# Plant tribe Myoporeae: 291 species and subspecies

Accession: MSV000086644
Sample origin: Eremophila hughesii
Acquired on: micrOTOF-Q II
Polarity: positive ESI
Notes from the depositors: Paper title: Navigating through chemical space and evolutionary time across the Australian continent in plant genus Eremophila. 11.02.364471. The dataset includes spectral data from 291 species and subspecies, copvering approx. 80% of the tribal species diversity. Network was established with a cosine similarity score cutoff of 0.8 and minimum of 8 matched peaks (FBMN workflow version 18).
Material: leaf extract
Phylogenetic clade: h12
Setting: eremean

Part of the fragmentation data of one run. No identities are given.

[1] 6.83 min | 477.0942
++++ (>50%): m/z 301.071
++ (4-15%): m/z 105.032; 107.088; 163.040; 164.036; 249.076; 302.077; 317.058; 317.110

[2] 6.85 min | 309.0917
++++ (>50%): m/z 163.039
++ (4-15%): m/z 93.067; 121.103; 135.045; 145.027; 147.042; 164.043; 230.200

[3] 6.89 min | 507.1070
++++ (>50%): m/z 331.079
+++ (15-50%): m/z 163.046; 332.085
++ (4-15%): m/z 78.054; 149.097; 177.061; 179.068; 307.083; 325.077; 325.154; 347.076; 444.218

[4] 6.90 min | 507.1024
++++ (>50%): m/z 331.079
+++ (15-50%): m/z 332.084
++ (4-15%): m/z 93.070; 121.101; 163.042; 177.051; 195.058; 195.090; 297.132; 485.227
+ (<4%): m/z 209.136

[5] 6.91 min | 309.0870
++++ (>50%): m/z 163.039
++ (4-15%): m/z 79.053; 117.034; 135.043; 145.025; 147.044; 164.043
+ (<4%): m/z 83.050; 219.081; 245.153

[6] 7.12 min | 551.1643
++++ (>50%): m/z 177.054
+++ (15-50%): m/z 149.059; 163.039; 178.055; 195.065; 196.067; 353.105; 371.111
++ (4-15%): m/z 167.075; 247.068; 265.064; 307.102; 313.125; 325.103; 335.090; 343.116; 371.175; 411.086

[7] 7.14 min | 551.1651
++++ (>50%): m/z 177.055
+++ (15-50%): m/z 163.039; 195.065; 371.109
++ (4-15%): m/z 125.026; 145.032; 149.059; 150.061; 164.047; 178.060; 196.068; 247.061; 265.071; 307.091; 321.092; 327.119; 343.124; 353.103

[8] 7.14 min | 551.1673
++++ (>50%): m/z 177.054
+++ (15-50%): m/z 163.039; 195.063; 371.116
++ (4-15%): m/z 125.022; 149.061; 164.042; 178.055; 181.047; 196.064; 201.053; 247.060; 265.071; 325.104; 335.091; 339.103; 353.105; 389.120

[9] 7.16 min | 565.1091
++++ (>50%): m/z 317.065
+++ (15-50%): m/z 127.039; 177.059; 318.073
++ (4-15%): m/z 85.027; 99.043; 109.029; 121.098; 145.052; 149.054; 159.030; 163.056; 167.080; 195.064; 339.099; 481.268
+ (<4%): m/z 105.018; 213.039

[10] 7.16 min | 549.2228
++++ (>50%): m/z 163.040; 177.054
+++ (15-50%): m/z 195.067
++ (4-15%): m/z 149.061; 164.042; 181.048; 207.143; 247.060; 265.076; 307.080; 325.091; 335.094; 343.116; 353.099; 371.111; 371.195; 389.119; 411.090

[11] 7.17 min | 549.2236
++++ (>50%): m/z 163.039
+++ (15-50%): m/z 177.056; 195.066; 207.137
++ (4-15%): m/z 145.027; 163.102; 164.044; 181.046; 189.128; 208.141; 247.084; 307.082; 307.139; 325.097; 326.095; 343.117; 353.114; 371.109

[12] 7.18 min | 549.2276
++++ (>50%): m/z 163.039
+++ (15-50%): m/z 177.057
++ (4-15%): m/z 164.040; 189.127; 195.066; 207.138; 265.068; 307.080; 325.096; 371.113
+ (<4%): m/z 149.056; 178.060; 181.049; 208.143; 247.062; 326.097; 353.108; 372.137

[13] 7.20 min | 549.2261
++++ (>50%): m/z 163.039
++ (4-15%): m/z 149.096; 164.040; 177.056; 181.049; 195.065; 207.137; 208.142; 307.083; 325.093
+ (<4%): m/z 95.084; 109.055; 125.023; 161.135; 189.131; 353.102; 371.117

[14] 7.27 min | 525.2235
++++ (>50%): m/z 179.069
+++ (15-50%): m/z 121.102; 147.044; 149.096; 151.077; 161.055; 165.054; 167.108; 180.073; 197.081; 293.135; 311.153
++ (4-15%): m/z 93.070; 107.086; 119.087; 169.120; 177.057; 198.084

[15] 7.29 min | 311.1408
++++ (>50%): m/z 93.070; 121.102
+++ (15-50%): m/z 79.051
++ (4-15%): m/z 69.034; 77.034; 80.056; 85.025; 91.053; 94.070; 99.044; 105.066; 107.086; 109.030; 122.108; 129.069; 149.093; 163.041; 172.072

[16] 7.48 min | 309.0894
++++ (>50%): m/z 163.042
+++ (15-50%): m/z 164.041
++ (4-15%): m/z 117.031; 135.043; 145.026; 147.042
+ (<4%): m/z 83.049; 89.040; 93.074; 146.032

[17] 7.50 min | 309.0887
++++ (>50%): m/z 163.038
++ (4-15%): m/z 117.032; 135.042; 145.026; 164.042
+ (<4%): m/z 79.053; 83.052; 89.040; 129.056; 136.047; 147.052

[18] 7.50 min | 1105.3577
++++ (>50%): m/z 195.066; 391.141
+++ (15-50%): m/z 177.057; 179.069; 197.080; 373.125; 392.143; 553.189
++ (4-15%): m/z 196.074; 339.112; 341.111; 374.148; 389.108; 443.078; 517.164; 535.175; 554.183; 713.284

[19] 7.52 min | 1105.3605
++++ (>50%): m/z 391.139
+++ (15-50%): m/z 195.064; 197.080; 373.130; 392.144; 553.189
++ (4-15%): m/z 177.058; 179.072; 196.087; 198.083; 339.095; 339.143; 341.123; 374.140; 393.152; 535.171; 551.579; 554.195

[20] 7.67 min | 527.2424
++++ (>50%): m/z 169.122; 179.070
+++ (15-50%): m/z 123.117; 161.058; 180.071; 329.176; 331.174
++ (4-15%): m/z 81.071; 95.086; 127.037; 143.052; 151.080; 151.114; 163.039; 197.082; 269.075; 313.161; 491.239

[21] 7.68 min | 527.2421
++++ (>50%): m/z 169.122; 179.069
+++ (15-50%): m/z 123.116; 161.061; 329.178; 331.175
++ (4-15%): m/z 81.071; 127.040; 133.069; 143.047; 151.108; 170.122; 180.068; 197.090; 313.166; 347.193; 491.225; 492.224

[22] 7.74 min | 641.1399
++++ (>50%): m/z 177.053
+++ (15-50%): m/z 303.044
++ (4-15%): m/z 178.061; 195.062; 321.099; 339.113; 340.105
+ (<4%): m/z 177.142; 287.057; 304.044; 540.149

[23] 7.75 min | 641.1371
++++ (>50%): m/z 177.056
+++ (15-50%): m/z 303.046
++ (4-15%): m/z 145.028; 163.035; 178.057; 179.056; 304.051; 321.101; 339.110
+ (<4%): m/z 182.050; 240.066; 322.103; 340.124

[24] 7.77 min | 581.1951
++++ (>50%): m/z 163.040
++ (4-15%): m/z 164.046; 179.070; 197.080; 239.101; 325.089
+ (<4%): m/z 151.084; 181.051; 307.116; 308.077; 326.095

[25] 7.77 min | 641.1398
++++ (>50%): m/z 177.054
+++ (15-50%): m/z 303.049
++ (4-15%): m/z 178.058; 321.098; 339.123
+ (<4%): m/z 145.031; 304.066; 340.111

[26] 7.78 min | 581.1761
++++ (>50%): m/z 163.038
++ (4-15%): m/z 164.045; 179.071; 181.047; 197.084; 325.091
+ (<4%): m/z 127.040; 151.072; 180.070; 198.152; 239.146; 307.089

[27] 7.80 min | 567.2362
++++ (>50%): m/z 121.101; 149.095; 179.068
+++ (15-50%): m/z 119.086; 167.110; 293.136; 311.143
++ (4-15%): m/z 93.069; 97.028; 103.049; 107.088; 145.045; 150.098; 151.075; 180.074; 197.082; 239.100; 312.155

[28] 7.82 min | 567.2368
++++ (>50%): m/z 121.101; 149.097; 179.068; 311.148
+++ (15-50%): m/z 93.069; 167.107; 197.076; 293.141
++ (4-15%): m/z 81.070; 97.025; 107.086; 119.085; 122.104; 127.038; 150.098; 161.057; 281.151; 312.149

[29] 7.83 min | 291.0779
++++ (>50%): m/z 163.038
+++ (15-50%): m/z 145.028
++ (4-15%): m/z 83.051; 117.034; 135.044; 147.042; 164.046
+ (<4%): m/z 146.035; 186.049

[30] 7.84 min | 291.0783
++++ (>50%): m/z 163.037
+++ (15-50%): m/z 145.027
++ (4-15%): m/z 83.049; 117.033; 135.046; 164.043
+ (<4%): m/z 77.036; 123.044

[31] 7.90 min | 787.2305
++++ (>50%): m/z 309.098
+++ (15-50%): m/z 163.038; 291.086
++ (4-15%): m/z 310.099; 769.237
+ (<4%): m/z 164.038; 247.106; 290.072; 292.095; 293.095; 309.225; 311.102; 315.216; 325.092

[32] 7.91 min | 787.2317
++++ (>50%): m/z 309.098
+++ (15-50%): m/z 163.040; 291.084
++ (4-15%): m/z 292.083; 310.106
+ (<4%): m/z 179.124; 187.107; 608.646

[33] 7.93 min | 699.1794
++++ (>50%): m/z 163.038
+++ (15-50%): m/z 164.039; 177.059; 325.093
++ (4-15%): m/z 181.050; 195.063; 307.081; 326.126; 357.097; 558.348

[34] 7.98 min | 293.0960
++++ (>50%): m/z 147.043
+++ (15-50%): m/z 163.037
++ (4-15%): m/z 83.053; 91.055; 111.049; 117.030; 119.052; 135.037; 145.020; 148.043; 164.040

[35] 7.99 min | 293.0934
++++ (>50%): m/z 147.043
+++ (15-50%): m/z 163.039
++ (4-15%): m/z 77.063; 91.057; 103.060; 119.049; 135.052; 148.045; 164.035; 165.057; 172.977

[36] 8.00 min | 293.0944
++++ (>50%): m/z 147.043
+++ (15-50%): m/z 119.050; 163.037
++ (4-15%): m/z 65.044; 91.055; 109.095; 135.040; 145.024; 148.037

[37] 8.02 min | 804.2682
++++ (>50%): m/z 291.084; 309.099
+++ (15-50%): m/z 310.099
++ (4-15%): m/z 163.037; 292.091
+ (<4%): m/z 148.064; 301.750; 633.188

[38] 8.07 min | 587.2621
++++ (>50%): m/z 123.116; 169.122; 179.070
+++ (15-50%): m/z 197.076; 329.176; 331.176; 347.191
++ (4-15%): m/z 81.069; 127.038; 151.109; 161.058; 170.123; 187.131; 313.170; 330.180; 332.178; 491.227; 551.244

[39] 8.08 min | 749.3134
++++ (>50%): m/z 169.121; 331.177
+++ (15-50%): m/z 170.131; 179.069; 295.150; 329.172; 491.221; 509.234; 551.255
++ (4-15%): m/z 123.113; 197.083; 277.150; 296.162; 332.187; 347.185; 407.211; 473.220; 533.234

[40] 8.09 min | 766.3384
++++ (>50%): m/z 331.176
+++ (15-50%): m/z 169.122; 197.082; 295.156; 313.162; 347.183; 491.224; 551.244; 569.267
++ (4-15%): m/z 179.070; 187.128; 329.181; 332.181; 533.232; 551.343; 552.255; 570.257; 587.281

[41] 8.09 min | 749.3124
++++ (>50%): m/z 169.122; 331.175
+++ (15-50%): m/z 179.067; 197.080; 329.172; 332.180; 491.230; 551.255
++ (4-15%): m/z 187.132; 277.142; 295.148; 313.162; 347.188; 492.231; 509.231; 533.235; 552.248; 569.256

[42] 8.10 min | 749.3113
++++ (>50%): m/z 169.122; 331.177
+++ (15-50%): m/z 329.175; 551.246
++ (4-15%): m/z 123.117; 170.125; 179.070; 187.134; 197.081; 277.142; 295.156; 313.169; 332.177; 347.184; 491.226; 509.238; 569.264; 570.268

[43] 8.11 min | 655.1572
++++ (>50%): m/z 177.054; 317.066
+++ (15-50%): m/z 318.069
++ (4-15%): m/z 178.052; 321.082; 339.104; 340.124; 655.156

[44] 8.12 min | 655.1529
++++ (>50%): m/z 317.065
+++ (15-50%): m/z 177.054; 318.075
++ (4-15%): m/z 339.107
+ (<4%): m/z 145.048; 321.095

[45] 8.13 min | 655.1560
++++ (>50%): m/z 317.068
+++ (15-50%): m/z 177.055; 318.065
++ (4-15%): m/z 178.055; 339.105
+ (<4%): m/z 195.071; 317.270; 322.093

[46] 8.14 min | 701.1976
++++ (>50%): m/z 163.039
+++ (15-50%): m/z 325.091
++ (4-15%): m/z 164.043; 179.070; 181.052; 197.081; 326.092
+ (<4%): m/z 89.040; 151.080; 165.043; 180.069; 307.072; 323.111; 353.094; 359.107; 503.169

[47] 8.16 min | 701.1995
++++ (>50%): m/z 163.039
+++ (15-50%): m/z 179.071; 325.091
++ (4-15%): m/z 164.046; 181.049; 197.085
+ (<4%): m/z 307.088; 326.097

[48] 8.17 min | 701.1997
++++ (>50%): m/z 163.040
+++ (15-50%): m/z 325.097
++ (4-15%): m/z 164.040; 177.055; 179.071; 181.051; 197.083; 307.082; 326.090
+ (<4%): m/z 182.053

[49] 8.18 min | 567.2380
++++ (>50%): m/z 149.097
+++ (15-50%): m/z 147.044; 167.107; 179.070; 293.137; 311.150
++ (4-15%): m/z 148.048; 150.103; 168.112; 197.083; 312.148
+ (<4%): m/z 97.026; 109.069; 127.041; 139.120; 180.070; 309.119; 313.149

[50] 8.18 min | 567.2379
++++ (>50%): m/z 149.095
+++ (15-50%): m/z 167.105; 179.069; 293.136; 311.149
++ (4-15%): m/z 147.046; 150.101; 312.145
+ (<4%): m/z 93.070; 121.102; 127.038; 145.051; 148.048; 197.079; 239.094; 294.140; 309.092

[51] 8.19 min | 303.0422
++++ (>50%): m/z 111.009; 119.095; 132.090; 137.022; 165.020; 177.087; 219.061
+++ (15-50%): m/z 83.088; 183.032; 229.047; 247.057; 256.060; 257.045

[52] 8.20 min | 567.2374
++++ (>50%): m/z 149.096
+++ (15-50%): m/z 167.106; 293.140; 311.147
++ (4-15%): m/z 127.038; 147.043; 150.102; 168.108; 179.071; 312.152
+ (<4%): m/z 121.102; 145.049; 147.082; 161.059; 197.075; 239.099; 294.150

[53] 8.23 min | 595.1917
++++ (>50%): m/z 177.054; 287.055
+++ (15-50%): m/z 147.043
++ (4-15%): m/z 148.054; 178.060; 179.068; 288.066; 321.102; 339.104
+ (<4%): m/z 145.033; 161.059; 239.083; 258.208; 291.082; 309.098; 309.140

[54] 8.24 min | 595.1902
++++ (>50%): m/z 177.055
+++ (15-50%): m/z 147.044; 287.056
++ (4-15%): m/z 178.058; 179.070; 288.057; 321.096; 339.108
+ (<4%): m/z 145.030; 161.059; 291.128; 309.106; 340.105

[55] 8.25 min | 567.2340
++++ (>50%): m/z 149.095
+++ (15-50%): m/z 167.106; 293.140; 311.147
++ (4-15%): m/z 121.101; 127.039; 145.051; 150.099; 179.072; 180.073; 239.090; 312.155
+ (<4%): m/z 97.028; 147.043; 147.080; 148.057; 197.089; 294.143

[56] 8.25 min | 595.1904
++++ (>50%): m/z 177.054
+++ (15-50%): m/z 147.044; 287.055
++ (4-15%): m/z 178.058; 179.069; 321.093; 339.107
+ (<4%): m/z 288.064; 309.095; 340.113

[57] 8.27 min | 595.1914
++++ (>50%): m/z 177.055
+++ (15-50%): m/z 147.044
++ (4-15%): m/z 178.058; 179.070; 287.055; 339.107
+ (<4%): m/z 145.027; 148.045; 195.062; 288.054; 321.095; 340.111

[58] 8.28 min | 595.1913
++++ (>50%): m/z 177.054
+++ (15-50%): m/z 147.044
++ (4-15%): m/z 178.058; 179.069; 287.056; 339.109
+ (<4%): m/z 291.088; 321.099; 340.111

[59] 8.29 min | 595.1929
++++ (>50%): m/z 177.054
+++ (15-50%): m/z 147.044
++ (4-15%): m/z 178.057; 179.067; 287.056; 339.108
+ (<4%): m/z 145.027; 321.096; 340.107

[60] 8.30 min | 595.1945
++++ (>50%): m/z 177.055
+++ (15-50%): m/z 147.043
++ (4-15%): m/z 178.057; 179.069; 287.057; 339.108
+ (<4%): m/z 145.030; 321.093; 340.103

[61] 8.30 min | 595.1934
++++ (>50%): m/z 177.055
+++ (15-50%): m/z 147.044
++ (4-15%): m/z 178.058; 179.070; 287.055; 339.110
+ (<4%): m/z 145.029; 148.048; 291.090; 321.098; 340.111

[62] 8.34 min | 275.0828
++++ (>50%): m/z 147.043
+++ (15-50%): m/z 119.050; 148.051
++ (4-15%): m/z 91.054; 120.051
+ (<4%): m/z 65.042; 70.070; 121.045; 194.093; 258.151

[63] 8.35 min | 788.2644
++++ (>50%): m/z 293.100
+++ (15-50%): m/z 275.091; 294.106
++ (4-15%): m/z 147.047; 163.035; 275.216; 276.091; 309.107
+ (<4%): m/z 370.254; 563.267

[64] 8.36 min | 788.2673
++++ (>50%): m/z 275.089; 293.100
+++ (15-50%): m/z 294.111
++ (4-15%): m/z 147.046; 276.097
+ (<4%): m/z 149.044; 273.773; 276.187

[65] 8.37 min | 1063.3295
++++ (>50%): m/z 293.102
+++ (15-50%): m/z 275.089; 294.106
++ (4-15%): m/z 147.045; 585.257
+ (<4%): m/z 276.126; 293.207; 585.199

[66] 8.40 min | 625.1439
++++ (>50%): m/z 177.054
++ (4-15%): m/z 178.057; 287.059; 317.069; 321.097; 339.114
+ (<4%): m/z 145.035; 288.064; 318.068

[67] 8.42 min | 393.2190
++++ (>50%): m/z 147.080
+++ (15-50%): m/z 95.085; 148.083; 177.128; 315.192; 333.199; 375.214
++ (4-15%): m/z 107.045; 113.059; 119.087; 145.099; 151.114; 171.122; 269.192; 287.200; 297.180; 316.202; 376.219

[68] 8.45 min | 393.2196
++++ (>50%): m/z 147.080
+++ (15-50%): m/z 95.085; 151.109; 177.127; 315.191; 333.205; 375.215
++ (4-15%): m/z 123.118; 129.071; 145.067; 148.081; 157.102; 171.121; 269.189; 297.189; 316.195; 347.198; 376.220

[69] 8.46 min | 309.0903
++++ (>50%): m/z 163.040
++ (4-15%): m/z 135.048; 145.029; 147.047; 164.041
+ (<4%): m/z 83.049; 189.050

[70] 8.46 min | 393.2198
++++ (>50%): m/z 147.080
+++ (15-50%): m/z 177.128; 315.196; 333.207; 375.215
++ (4-15%): m/z 95.086; 129.072; 148.087; 151.108; 159.112; 171.115; 173.093; 251.177; 257.149; 297.190; 316.193; 347.184; 376.216

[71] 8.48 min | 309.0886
++++ (>50%): m/z 163.039
++ (4-15%): m/z 83.047; 85.032; 117.033; 135.042; 145.030; 164.041
+ (<4%): m/z 81.074; 199.062

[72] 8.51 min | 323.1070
++++ (>50%): m/z 177.054
+++ (15-50%): m/z 145.027
++ (4-15%): m/z 163.037; 178.062
+ (<4%): m/z 85.021; 99.044; 146.036; 153.090; 177.138; 231.081

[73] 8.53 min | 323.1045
++++ (>50%): m/z 177.054
+++ (15-50%): m/z 145.029; 178.057
++ (4-15%): m/z 146.031; 163.039
+ (<4%): m/z 85.028; 117.030; 137.062; 149.057

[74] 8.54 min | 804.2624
++++ (>50%): m/z 309.098
+++ (15-50%): m/z 291.085
++ (4-15%): m/z 163.038; 164.041; 292.097; 293.097; 310.101; 311.118; 325.116
